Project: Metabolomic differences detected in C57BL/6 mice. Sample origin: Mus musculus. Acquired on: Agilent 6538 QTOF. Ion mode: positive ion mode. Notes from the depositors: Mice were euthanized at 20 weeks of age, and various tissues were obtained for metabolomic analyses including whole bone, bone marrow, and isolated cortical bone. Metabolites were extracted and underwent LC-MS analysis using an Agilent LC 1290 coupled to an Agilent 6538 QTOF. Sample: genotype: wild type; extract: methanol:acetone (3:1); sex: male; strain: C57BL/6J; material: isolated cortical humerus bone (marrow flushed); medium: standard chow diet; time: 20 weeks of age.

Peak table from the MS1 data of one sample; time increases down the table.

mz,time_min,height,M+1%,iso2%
177.024,6.18,1.8e3,-,-
313.165,6.18,1.5e3,-,-
728.509,6.21,5.5e3,39,-
126.089,6.21,4.5e3,-,-
816.563,6.21,2.1e3,-,-
799.559,6.21,1.6e3,-,-
135.102,6.21,1.4e3,-,-
570.272,6.23,6.9e3,38,-
774.553,6.23,3.1e3,-,-
692.552,6.23,2.9e3,-,-
114.951,6.23,2.6e3,-,-
227.997,6.23,2.0e3,-,-
789.540,6.23,1.8e3,-,-
220.064,6.25,1.0e4,-,-
524.289,6.25,2.3e3,-,-
522.276,6.25,1.9e3,-,-
341.299,6.25,1.5e3,-,-
110.941,6.25,1.3e3,-,-
546.279,6.27,8.4e3,42,-
535.811,6.27,5.3e3,74,-
174.143,6.27,5.3e3,-,-
549.828,6.27,3.2e3,-,-
592.256,6.27,2.4e3,37,-
1053.587,6.27,1.8e3,-,-
242.039,6.27,1.7e3,-,-
254.866,6.27,1.6e3,-,-
818.581,6.27,1.5e3,-,-
198.081,6.30,2.7e3,-,-
325.990,6.30,1.7e3,-,-
572.283,6.30,1.6e3,-,-
568.264,6.30,1.6e3,-,-
899.557,6.30,1.5e3,-,-
260.948,6.30,1.4e3,-,-
776.568,6.30,1.4e3,-,-
254.821,6.30,1.3e3,-,-
790.547,6.32,5.5e3,39,-
256.818,6.32,1.7e3,-,-
450.282,6.32,1.7e3,-,-
139.984,6.32,1.7e3,-,-
139.104,6.34,7.1e3,-,-
853.563,6.34,4.0e3,-,-
245.182,6.34,2.8e3,-,-
305.154,6.34,2.6e3,-,-
855.570,6.34,2.1e3,73,-
213.139,6.34,1.8e3,-,-
426.279,6.34,1.6e3,-,-
875.556,6.34,1.5e3,-,-
567.269,6.34,1.4e3,-,-
182.958,6.37,2.9e3,-,-
851.557,6.37,1.6e3,-,-
852.526,6.37,1.3e3,-,-
153.116,6.37,1.3e3,-,-
113.935,6.39,5.0e3,-,-
548.288,6.39,4.1e3,42,-
187.140,6.39,2.3e3,-,-
498.278,6.39,2.1e3,-,-
214.003,6.39,1.4e3,-,-
132.075,6.41,4.6e3,-,-
176.141,6.41,1.5e3,-,-
443.261,6.41,1.5e3,-,-
228.002,6.41,1.5e3,-,-
143.953,6.41,1.3e3,-,-
144.133,6.43,1.9e3,-,-
229.149,6.43,1.5e3,-,-
303.219,6.46,3.0e3,-,-
666.426,6.46,2.5e3,-,-
356.158,6.46,1.6e3,-,-
240.235,6.46,1.4e3,-,-
252.075,6.48,6.2e3,-,-
286.011,6.48,3.4e3,-,-
284.009,6.48,3.4e3,-,-
343.971,6.48,2.4e3,-,-
303.225,6.48,2.2e3,-,-
268.046,6.48,2.1e3,-,-
341.967,6.48,2.1e3,-,-
408.292,6.48,1.5e3,-,-
545.279,6.48,1.5e3,-,-
133.072,6.48,1.5e3,-,-
571.843,6.48,1.4e3,-,-
557.825,6.50,5.4e3,76,-
650.435,6.50,3.4e3,-,-
101.114,6.50,2.7e3,-,-
198.125,6.50,2.3e3,-,-
381.196,6.50,2.3e3,-,-
173.126,6.50,2.2e3,-,-
125.964,6.50,1.9e3,-,-
177.978,6.50,1.4e3,-,-
143.958,6.50,1.4e3,-,-
643.279,6.50,1.4e3,-,-
171.018,6.50,1.3e3,-,-
137.962,6.52,8.2e3,16,-
568.289,6.52,8.0e3,48,-
623.308,6.52,1.8e3,-,-
146.014,6.55,3.0e3,-,-
254.144,6.55,2.6e3,-,-
188.031,6.55,2.5e3,-,-
610.360,6.55,2.0e3,-,-
108.910,6.55,1.8e3,-,-
254.860,6.55,1.6e3,-,-
281.921,6.55,1.5e3,-,-
